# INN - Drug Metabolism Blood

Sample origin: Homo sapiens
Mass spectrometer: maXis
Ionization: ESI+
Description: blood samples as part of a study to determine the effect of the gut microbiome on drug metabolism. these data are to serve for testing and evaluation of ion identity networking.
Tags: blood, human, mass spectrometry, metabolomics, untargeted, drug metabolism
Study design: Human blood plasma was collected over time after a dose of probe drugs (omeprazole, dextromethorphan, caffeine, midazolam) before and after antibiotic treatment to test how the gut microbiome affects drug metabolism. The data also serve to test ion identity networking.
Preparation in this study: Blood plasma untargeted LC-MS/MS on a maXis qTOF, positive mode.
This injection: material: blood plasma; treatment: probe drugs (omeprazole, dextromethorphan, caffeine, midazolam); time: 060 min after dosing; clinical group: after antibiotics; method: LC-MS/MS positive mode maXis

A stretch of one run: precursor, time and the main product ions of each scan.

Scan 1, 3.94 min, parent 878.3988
mass = [595.2759, 594.2672, 593.2608, 326.1333, 310.1324, 309.1263, 308.1241]
RelativeIntensity = [2, 5, 16, 8, 2, 15, 100]

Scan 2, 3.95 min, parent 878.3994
mass = [875.7241, 873.7317, 719.2123, 704.4192, 699.3638, 595.2501, 594.2677, 593.2598, 543.1556, 482.2343, 474.9907, 332.1128, 326.1364, 309.1166, 308.1248, 120.0786, 107.9456, 86.0958]
RelativeIntensity = [5, 8, 4, 4, 4, 5, 13, 8, 5, 4, 4, 4, 5, 10, 100, 8, 4, 4]

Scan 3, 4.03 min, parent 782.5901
mass = [749.2927, 739.1092, 722.9416, 712.4430, 678.9828, 678.5051, 663.0026, 606.8658, 536.7725, 457.0099, 448.2590, 438.2085, 437.1946, 432.2352, 304.9012, 185.0728, 184.0716, 158.9558]
RelativeIntensity = [18, 10, 10, 22, 13, 9, 9, 11, 12, 10, 15, 11, 35, 10, 11, 14, 100, 14]

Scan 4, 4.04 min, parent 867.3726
mass = [819.7720, 800.1920, 768.3832, 685.6539, 662.7957, 637.3450, 476.7831, 456.1556, 455.1678, 454.1727, 453.8856, 453.1675, 437.1841, 327.1168, 322.9295, 268.1285, 132.0770, 86.0957]
RelativeIntensity = [5, 5, 5, 5, 6, 5, 6, 5, 21, 43, 5, 100, 12, 6, 5, 5, 5, 6]

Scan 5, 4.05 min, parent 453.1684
mass = [453.1713, 451.2123, 409.9621, 394.1228, 393.7331, 393.0180, 381.9773, 318.3305, 289.0890, 234.9549, 158.9616]
RelativeIntensity = [100, 9, 8, 9, 10, 5, 9, 6, 6, 8, 11]

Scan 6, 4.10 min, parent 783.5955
mass = [780.5490, 722.9265, 695.9915, 651.4781, 621.3386, 482.8787, 475.8490, 471.9491, 448.1553, 437.1872, 383.7184, 370.8522, 316.1465, 188.9142, 186.0746, 184.0724, 138.9112, 83.0191]
RelativeIntensity = [9, 11, 11, 10, 7, 10, 8, 7, 8, 13, 8, 8, 9, 8, 8, 100, 7, 7]

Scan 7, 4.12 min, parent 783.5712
mass = [783.5726, 682.6486, 672.1769, 646.6310, 616.2832, 593.6938, 591.3519, 530.8038, 530.5850, 483.2610, 478.3222, 440.8519, 438.1932, 426.7248, 353.9810, 186.0585, 184.0720, 129.1026]
RelativeIntensity = [20, 7, 6, 7, 8, 6, 8, 6, 6, 7, 7, 7, 7, 6, 6, 7, 100, 9]

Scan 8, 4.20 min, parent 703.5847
mass = [646.0164, 645.0396, 644.0117, 643.8409, 624.0580, 619.0535, 610.1846, 591.1098, 584.9034, 524.8568, 506.2802, 457.9942, 435.1521, 377.9333, 289.0486, 200.1118, 184.0726, 124.9980]
RelativeIntensity = [8, 26, 78, 10, 8, 9, 10, 7, 8, 12, 9, 14, 9, 8, 11, 7, 100, 15]

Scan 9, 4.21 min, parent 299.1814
mass = [299.1825, 283.2832, 263.1897, 253.1718, 189.0212, 165.0071, 90.9760]
RelativeIntensity = [100, 6, 6, 9, 8, 7, 7]

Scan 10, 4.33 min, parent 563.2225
mass = [563.2264, 547.2077, 525.3053, 482.4936, 451.2509, 440.8818, 419.9496, 389.1923, 388.1948, 387.1898, 386.6611, 330.1678, 301.2103, 282.2676, 252.0688, 232.0897, 221.0019, 116.9911]
RelativeIntensity = [30, 7, 8, 7, 8, 10, 6, 8, 40, 100, 8, 9, 8, 6, 7, 10, 6, 6]

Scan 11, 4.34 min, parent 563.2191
mass = [563.2245, 561.2803, 447.9735, 437.2080, 435.2067, 426.9828, 389.1902, 388.7819, 388.1948, 388.1287, 387.1911, 385.9580, 367.1894, 362.7909, 311.3020, 285.2162, 203.9438, 161.1258]
RelativeIntensity = [59, 10, 8, 11, 14, 12, 10, 9, 23, 11, 100, 10, 11, 8, 8, 10, 12, 8]

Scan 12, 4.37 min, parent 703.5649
mass = [685.5745, 649.0444, 645.0071, 644.0234, 590.1423, 522.9362, 493.1237, 470.7408, 461.1952, 404.1560, 368.7779, 317.9383, 219.0954, 185.0768, 184.0712, 184.0056, 86.0926, 83.0611]
RelativeIntensity = [4, 4, 3, 17, 3, 3, 3, 3, 3, 3, 3, 3, 3, 5, 100, 3, 3, 3]

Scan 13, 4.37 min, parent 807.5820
mass = [805.5129, 804.5475, 777.5009, 746.4669, 745.4771, 672.2780, 640.7623, 621.4722, 599.5266, 569.2213, 519.1943, 493.2981, 437.2610, 410.2347, 185.0720, 184.0705, 146.9836, 82.9466]
RelativeIntensity = [15, 14, 7, 7, 9, 6, 6, 16, 7, 6, 7, 6, 6, 7, 15, 100, 8, 7]

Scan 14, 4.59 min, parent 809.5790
mass = [809.5826, 807.6115, 807.5684, 806.5709, 805.5541, 748.0380, 746.4652, 622.4851, 604.7629, 600.5269, 563.1600, 536.2031, 439.1559, 184.0716, 184.0252, 175.0318, 140.0716, 124.9964]
RelativeIntensity = [12, 8, 16, 39, 6, 4, 7, 3, 3, 4, 4, 4, 3, 100, 5, 4, 4, 3]

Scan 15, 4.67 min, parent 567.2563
mass = [567.2542, 565.5779, 550.8015, 547.2582, 498.7505, 480.9038, 457.3745, 392.2263, 391.2178, 372.1258, 330.1786, 310.3101, 293.1538, 270.8710, 247.2115, 236.0713, 220.9837, 121.0747]
RelativeIntensity = [42, 8, 7, 7, 6, 6, 8, 30, 100, 8, 7, 12, 8, 5, 5, 6, 10, 8]

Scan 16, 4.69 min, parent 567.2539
mass = [567.2502, 565.5674, 565.2171, 564.2472, 471.3141, 421.9376, 393.2439, 393.1891, 392.2216, 391.2234, 364.0111, 329.2481, 319.1382, 312.3269, 299.1346, 271.1445, 213.2082, 104.9912]
RelativeIntensity = [31, 8, 7, 8, 8, 7, 7, 8, 27, 100, 9, 8, 8, 10, 8, 12, 9, 10]

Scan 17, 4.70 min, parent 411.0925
mass = [411.0966, 408.2872, 390.2428, 380.7685, 366.1442, 365.2138, 361.1913, 354.2888, 343.1940, 337.1980, 311.1371, 249.1549, 248.1494, 214.9387, 208.2667, 207.0159, 154.9997, 80.9433]
RelativeIntensity = [100, 4, 9, 8, 8, 9, 5, 6, 16, 11, 6, 5, 4, 6, 8, 6, 5, 5]

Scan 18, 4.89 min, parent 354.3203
mass = [354.3247, 343.8142, 338.3477, 337.2787, 333.3088, 332.3034, 331.3002, 313.2895, 303.2611, 295.2899, 264.2773, 239.2305, 232.2103, 184.0722, 147.0860, 117.0684, 81.0174, 77.0049]
RelativeIntensity = [56, 15, 18, 9, 10, 36, 100, 41, 10, 19, 20, 10, 10, 18, 17, 10, 11, 21]

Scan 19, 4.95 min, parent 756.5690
mass = [756.5681, 678.9786, 671.0669, 667.4823, 520.3184, 498.3644, 478.3283, 464.3326, 437.1903, 417.2620, 401.2278, 363.2879, 361.2671, 360.7711, 215.1266, 185.0712, 184.0722, 86.0912]
RelativeIntensity = [45, 7, 7, 8, 9, 9, 7, 10, 7, 7, 7, 7, 7, 7, 7, 9, 100, 7]

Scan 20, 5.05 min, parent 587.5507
mass = [587.5505, 586.0392, 585.3065, 573.5233, 556.7128, 527.8662, 493.8324, 390.2129, 371.8763, 359.2173, 348.8951, 343.2139, 273.1630, 272.1175, 264.2683, 224.0492, 197.1727, 189.1077]
RelativeIntensity = [100, 5, 5, 11, 10, 5, 7, 4, 6, 8, 7, 6, 6, 6, 7, 6, 10, 6]

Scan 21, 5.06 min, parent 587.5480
mass = [587.5493, 585.1791, 574.5190, 550.6616, 535.2656, 531.3466, 525.1147, 504.3511, 478.3206, 469.2362, 423.7629, 362.1666, 318.2769, 317.1751, 279.0849, 255.0821, 172.0585, 147.8324]
RelativeIntensity = [100, 7, 11, 6, 6, 6, 6, 6, 6, 6, 6, 6, 7, 7, 8, 8, 8, 9]

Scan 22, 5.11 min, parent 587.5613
mass = [585.2993, 558.0076, 522.2983, 519.4473, 508.8733, 456.2867, 420.7374, 360.9160, 358.8504, 343.1463, 313.1233, 301.1149, 299.1451, 273.1733, 266.1762, 260.0759, 233.0757, 198.1864]
RelativeIntensity = [49, 59, 41, 41, 36, 35, 49, 39, 40, 35, 61, 100, 68, 39, 56, 47, 35, 44]

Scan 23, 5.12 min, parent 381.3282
mass = [381.3326, 379.2642, 378.9922, 363.3117, 362.3048, 361.3227, 360.8693, 360.2932, 343.2163, 340.1504, 323.2498, 251.1808, 213.0621, 147.0357, 138.9001, 129.0466, 99.0810, 82.9419]
RelativeIntensity = [100, 6, 7, 23, 9, 9, 7, 14, 6, 8, 8, 9, 10, 15, 12, 9, 11, 11]

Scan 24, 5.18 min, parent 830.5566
mass = [830.5663, 828.5520, 776.8907, 772.5118, 771.4957, 769.4900, 648.5100, 647.5122, 645.4861, 626.5107, 599.5049, 599.3127, 586.2950, 580.3564, 498.3231, 269.2309, 184.0701, 146.9808]
RelativeIntensity = [100, 72, 10, 12, 23, 13, 10, 17, 26, 8, 8, 10, 8, 8, 9, 11, 65, 14]

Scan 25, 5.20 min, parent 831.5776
mass = [831.5688, 829.5643, 828.5446, 804.5503, 772.4904, 771.5005, 769.4806, 684.5109, 649.4973, 648.5045, 647.5011, 645.4755, 625.5057, 601.2023, 485.3351, 185.0789, 184.0704, 146.9792]
RelativeIntensity = [100, 43, 58, 17, 17, 41, 40, 16, 15, 29, 25, 25, 19, 19, 17, 14, 99, 18]

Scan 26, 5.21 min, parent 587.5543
mass = [587.5471, 586.0532, 585.5788, 550.3955, 479.3333, 478.3331, 417.2971, 389.2302, 374.0011, 353.2677, 301.1111, 295.1644, 292.9932, 288.1321, 251.0616, 203.0950, 184.0710, 174.9879]
RelativeIntensity = [100, 3, 4, 3, 4, 14, 3, 3, 3, 3, 3, 3, 5, 3, 3, 3, 5, 3]

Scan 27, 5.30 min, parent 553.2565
mass = [553.2545, 551.6396, 551.2662, 550.6312, 550.6016, 530.2995, 419.3436, 385.2102, 381.1747, 337.1654, 336.9455, 307.1490, 289.2839, 265.9612, 205.1600, 196.8618, 189.1689, 137.0952]
RelativeIntensity = [100, 38, 9, 40, 21, 10, 12, 9, 11, 8, 9, 9, 10, 11, 8, 10, 8, 12]

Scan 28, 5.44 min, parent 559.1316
mass = [559.1312, 557.5056, 557.3863, 556.3466, 537.8121, 520.0796, 441.7815, 358.0651, 357.0686, 335.2159, 334.1741, 301.2136, 268.9928, 223.0654, 217.1439, 125.9902, 117.1005, 86.0938]
RelativeIntensity = [100, 3, 4, 3, 3, 5, 5, 5, 4, 3, 3, 5, 3, 9, 4, 3, 3, 4]

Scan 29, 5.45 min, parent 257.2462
mass = [257.2433, 240.0768, 219.2126, 195.1703, 181.1658, 163.1320, 159.1365, 153.1257, 121.0969, 120.0226, 118.0922, 111.1158, 107.0826, 103.0736, 101.0597, 85.0990]
RelativeIntensity = [100, 7, 9, 9, 12, 4, 12, 11, 6, 10, 6, 9, 9, 9, 16, 9]

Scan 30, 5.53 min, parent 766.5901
mass = [754.5267, 730.2297, 718.0487, 711.4370, 628.5305, 627.5137, 625.5172, 520.2819, 432.7664, 384.7628, 341.3017, 341.1115, 303.0911, 185.0764, 184.0718, 184.0284, 145.9894, 99.1178]
RelativeIntensity = [3, 3, 4, 4, 5, 9, 5, 4, 6, 4, 5, 4, 4, 11, 100, 4, 4, 4]

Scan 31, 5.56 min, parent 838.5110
mass = [836.6119, 835.6151, 834.5945, 781.5573, 781.4031, 780.5490, 722.4886, 721.4708, 603.5411, 597.4865, 572.3743, 557.3850, 340.1049, 263.2372, 244.0349, 186.0779, 185.0812, 184.0704]
RelativeIntensity = [10, 34, 36, 14, 7, 43, 13, 13, 8, 11, 8, 7, 8, 7, 8, 11, 14, 100]

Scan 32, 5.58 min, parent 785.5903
mass = [785.5919, 783.5712, 782.5696, 781.5541, 185.0744, 184.0719, 124.9988]
RelativeIntensity = [5, 18, 32, 4, 6, 100, 3]

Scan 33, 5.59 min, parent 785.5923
mass = [785.5878, 783.5740, 782.5699, 781.5569, 185.0745, 184.0720]
RelativeIntensity = [5, 25, 45, 5, 4, 100]

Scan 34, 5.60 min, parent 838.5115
mass = [838.5042, 836.6125, 835.5983, 834.6055, 783.5568, 782.5511, 781.5526, 780.5533, 723.4930, 722.4905, 721.4760, 599.4749, 597.4817, 436.1046, 290.9085, 185.0758, 184.0717, 146.9810]
RelativeIntensity = [17, 10, 19, 15, 3, 4, 11, 44, 3, 6, 15, 6, 4, 3, 4, 5, 100, 7]

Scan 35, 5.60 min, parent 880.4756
mass = [880.4867, 877.7486, 861.5131, 831.8338, 830.5506, 794.5295, 788.4238, 786.5300, 709.4545, 652.8704, 599.7689, 519.2794, 435.2448, 322.9969, 306.9804, 305.9790, 246.9028, 176.1490]
RelativeIntensity = [100, 9, 9, 10, 10, 8, 9, 12, 8, 12, 10, 19, 15, 9, 24, 92, 15, 9]

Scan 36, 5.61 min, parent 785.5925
mass = [785.5856, 783.5776, 782.5696, 781.5569, 722.4849, 185.0738, 184.0721]
RelativeIntensity = [6, 17, 26, 4, 3, 6, 100]

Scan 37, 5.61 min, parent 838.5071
mass = [838.5159, 836.6183, 835.6069, 834.5952, 783.4883, 782.5531, 781.5630, 780.5511, 780.4798, 722.4741, 721.4778, 669.4312, 597.4879, 575.4882, 397.2748, 262.0500, 184.0713, 146.9805]
RelativeIntensity = [51, 7, 23, 26, 8, 7, 27, 39, 8, 10, 26, 6, 19, 8, 7, 8, 100, 9]

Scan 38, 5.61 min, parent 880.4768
mass = [880.4791, 878.4825, 876.4488, 841.3337, 827.0279, 772.5392, 755.5468, 721.4690, 574.3757, 502.3358, 347.0072, 306.9802, 305.9763, 275.8872, 257.9546, 216.9235, 184.0716, 175.1306]
RelativeIntensity = [100, 7, 6, 8, 5, 5, 6, 6, 5, 5, 5, 25, 58, 6, 5, 5, 15, 6]

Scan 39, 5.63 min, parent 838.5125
mass = [838.5153, 835.6012, 834.5938, 834.4785, 825.4756, 782.5580, 781.5602, 780.5534, 780.4732, 723.4809, 721.4692, 651.5413, 597.4864, 217.9482, 186.0780, 185.0723, 184.0714, 166.0604]
RelativeIntensity = [61, 28, 47, 11, 7, 7, 33, 77, 9, 9, 14, 8, 28, 7, 15, 6, 100, 6]

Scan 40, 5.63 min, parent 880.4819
mass = [880.4769, 878.5147, 842.5107, 841.4982, 830.5643, 824.4404, 822.5291, 780.5445, 766.5406, 746.3572, 617.2356, 575.5018, 518.3690, 306.9782, 305.9796, 305.9357, 289.9822, 242.8980]
RelativeIntensity = [100, 6, 5, 6, 6, 6, 6, 6, 7, 5, 5, 6, 6, 11, 87, 6, 6, 5]

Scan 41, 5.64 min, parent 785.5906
mass = [785.5889, 783.5738, 782.5702, 781.5558, 185.0747, 184.0721]
RelativeIntensity = [8, 15, 30, 5, 6, 100]

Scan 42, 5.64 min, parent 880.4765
mass = [880.4758, 878.5040, 878.4546, 828.5648, 781.5513, 660.4091, 640.6486, 595.4606, 576.4997, 529.3678, 478.3230, 346.1512, 346.0051, 306.9820, 305.9761, 283.0283, 271.0234, 184.0742]
RelativeIntensity = [100, 9, 10, 6, 15, 8, 8, 6, 6, 6, 10, 8, 6, 8, 58, 7, 6, 6]

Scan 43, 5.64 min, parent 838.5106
mass = [838.5225, 836.6060, 835.6062, 834.6301, 783.5632, 782.5599, 781.5597, 780.5551, 722.4963, 722.4649, 721.4935, 651.9299, 599.5400, 597.4888, 186.0779, 185.0772, 184.0723, 125.1231]
RelativeIntensity = [51, 26, 30, 16, 6, 9, 18, 100, 7, 6, 23, 7, 7, 19, 11, 9, 80, 7]

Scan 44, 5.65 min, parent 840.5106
mass = [840.5070, 838.7314, 838.5109, 837.6056, 836.6174, 836.5564, 783.5693, 782.5458, 781.5638, 780.5575, 758.5698, 722.4748, 721.4800, 599.5062, 597.4933, 577.3708, 184.0740, 146.9807]
RelativeIntensity = [25, 16, 100, 12, 10, 7, 7, 11, 37, 85, 6, 7, 16, 6, 10, 7, 18, 7]

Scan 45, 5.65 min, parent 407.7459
mass = [405.3488, 405.2556, 405.1542, 361.3204, 339.1525, 337.1627, 336.1630, 335.1392, 333.1452, 251.0358, 241.9132, 241.0707, 222.9580, 209.0860, 199.0274, 184.0725, 174.0115, 169.0314]
RelativeIntensity = [18, 21, 20, 22, 25, 100, 32, 25, 23, 21, 26, 22, 19, 20, 21, 36, 19, 23]

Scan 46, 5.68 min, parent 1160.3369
mass = [1157.3157, 1155.9854, 807.5636, 806.5820, 804.5683, 783.5338, 782.5519, 781.5575, 780.5570, 759.5791, 758.5670, 721.4790, 599.4904, 597.4833, 576.5123, 575.5001, 185.0753, 184.0744]
RelativeIntensity = [8, 6, 7, 11, 13, 8, 15, 62, 100, 6, 14, 16, 6, 15, 6, 9, 8, 21]

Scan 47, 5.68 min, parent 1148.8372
mass = [1000.4206, 951.5330, 839.5242, 788.5364, 783.5563, 782.5585, 781.5529, 780.5519, 759.5665, 758.5709, 754.5564, 747.1575, 721.4806, 597.4829, 597.4573, 580.2908, 186.0740, 184.0712]
RelativeIntensity = [5, 5, 6, 5, 5, 11, 39, 100, 28, 64, 6, 5, 9, 5, 5, 5, 5, 51]

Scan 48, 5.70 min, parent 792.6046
mass = [791.0350, 790.5775, 789.5972, 789.5502, 788.5690, 782.5768, 780.5582, 758.5565, 738.3266, 730.5294, 654.5487, 605.4996, 597.4781, 502.3267, 478.4073, 185.0773, 184.0719, 146.9783]
RelativeIntensity = [3, 13, 7, 7, 7, 3, 13, 2, 3, 4, 2, 2, 3, 3, 2, 7, 100, 5]

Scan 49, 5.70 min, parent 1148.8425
mass = [787.0554, 782.5485, 781.5566, 781.5007, 780.5519, 768.5643, 760.5900, 759.5768, 758.5714, 721.4776, 598.4854, 597.4767, 575.4921, 504.0759, 389.9152, 185.0847, 184.0714, 181.0283]
RelativeIntensity = [5, 16, 68, 6, 91, 7, 8, 29, 100, 19, 9, 12, 7, 7, 6, 7, 58, 6]

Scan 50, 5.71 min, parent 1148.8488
mass = [848.5336, 788.5519, 782.5714, 781.5560, 780.5474, 766.5752, 760.5774, 759.5751, 758.5656, 751.5588, 722.4792, 721.4739, 705.5823, 598.4883, 597.4875, 576.4947, 575.5040, 184.0706]
RelativeIntensity = [9, 9, 12, 54, 100, 8, 13, 38, 89, 14, 9, 29, 8, 18, 13, 10, 11, 58]

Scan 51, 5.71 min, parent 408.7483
mass = [408.7459, 341.1850, 339.1664, 317.2983, 273.9931, 239.2287, 239.0601, 227.0328, 226.0514, 225.0429, 207.0254, 199.0365, 185.0757, 184.0742, 183.0007, 167.0365, 124.9976, 86.0953]
RelativeIntensity = [37, 35, 59, 34, 41, 35, 36, 44, 36, 48, 34, 34, 35, 100, 36, 36, 96, 34]

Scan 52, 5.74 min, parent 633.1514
mass = [633.1505, 631.5676, 631.3475, 630.5636, 611.8794, 446.1172, 372.0994, 371.0968, 363.0263, 358.0719, 357.0624, 356.0692, 355.0681, 325.2048, 283.2580, 266.9949, 224.0645, 191.1426]
RelativeIntensity = [100, 9, 5, 8, 6, 5, 9, 9, 5, 5, 8, 15, 8, 5, 6, 6, 6, 5]

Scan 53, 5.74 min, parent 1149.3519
mass = [840.5161, 782.5524, 781.5588, 780.5528, 772.5856, 767.6407, 766.5547, 760.5862, 759.5748, 758.5735, 723.4786, 722.4725, 721.4813, 618.4139, 575.5189, 198.0872, 185.0748, 184.0720]
RelativeIntensity = [6, 12, 49, 100, 7, 6, 12, 8, 24, 91, 7, 6, 33, 5, 8, 5, 7, 74]

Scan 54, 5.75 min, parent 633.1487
mass = [633.1517, 585.5462, 431.0860, 374.0965, 373.0951, 372.1042, 371.0999, 359.0688, 357.0650, 356.0665, 355.0703, 343.0123, 300.0530, 225.0469, 223.0605, 207.0274, 199.1716, 184.0672]
RelativeIntensity = [100, 2, 2, 4, 8, 2, 5, 2, 8, 4, 4, 2, 3, 4, 7, 2, 2, 2]

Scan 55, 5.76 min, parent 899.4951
mass = [899.5051, 896.4778, 830.6039, 830.5591, 781.5650, 780.5466, 780.4963, 598.4921, 502.3358, 478.3246, 326.0094, 324.9986, 323.0072, 278.9920, 217.1014, 208.9270, 184.0695, 163.9922]
RelativeIntensity = [30, 16, 7, 7, 17, 35, 8, 9, 13, 9, 27, 100, 9, 17, 8, 7, 16, 7]

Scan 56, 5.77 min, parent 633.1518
mass = [633.1503, 630.2251, 479.3369, 432.0805, 395.1565, 373.1001, 372.6765, 362.0373, 352.3129, 343.1013, 332.1004, 331.0985, 301.0554, 297.0731, 286.9999, 283.0496, 223.0639, 82.9488]
RelativeIntensity = [100, 14, 4, 5, 8, 9, 6, 5, 5, 10, 9, 12, 5, 6, 8, 4, 8, 7]

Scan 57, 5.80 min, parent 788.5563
mass = [788.5576, 786.5895, 785.5895, 784.5864, 729.4797, 186.0779, 185.0754, 184.0721]
RelativeIntensity = [5, 8, 23, 23, 3, 3, 9, 100]

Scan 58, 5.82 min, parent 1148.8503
mass = [1145.5770, 815.5441, 806.5657, 783.5805, 782.5532, 781.5538, 780.5554, 780.4771, 760.3760, 759.5731, 758.5728, 722.4838, 721.5377, 721.4538, 678.7281, 597.5049, 305.9775, 184.0711]
RelativeIntensity = [6, 5, 6, 5, 10, 48, 100, 13, 5, 14, 58, 14, 6, 9, 6, 5, 5, 89]

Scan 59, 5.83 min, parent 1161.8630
mass = [880.4921, 807.5717, 806.5631, 788.7292, 784.5901, 783.6103, 783.5643, 782.5727, 781.5587, 780.5475, 759.5812, 758.5667, 722.4902, 721.4723, 598.4858, 597.4900, 575.5021, 184.0712]
RelativeIntensity = [5, 7, 16, 5, 7, 7, 11, 21, 44, 100, 6, 24, 12, 21, 7, 12, 6, 33]

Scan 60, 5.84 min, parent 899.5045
mass = [899.4945, 897.6332, 804.5624, 781.5609, 780.5648, 721.4818, 612.4523, 611.4224, 599.4084, 591.2672, 502.3305, 478.3399, 325.9955, 324.9987, 324.9605, 323.0084, 303.9834, 297.0052]
RelativeIntensity = [22, 11, 9, 32, 53, 30, 9, 13, 9, 11, 14, 9, 13, 100, 10, 15, 9, 13]
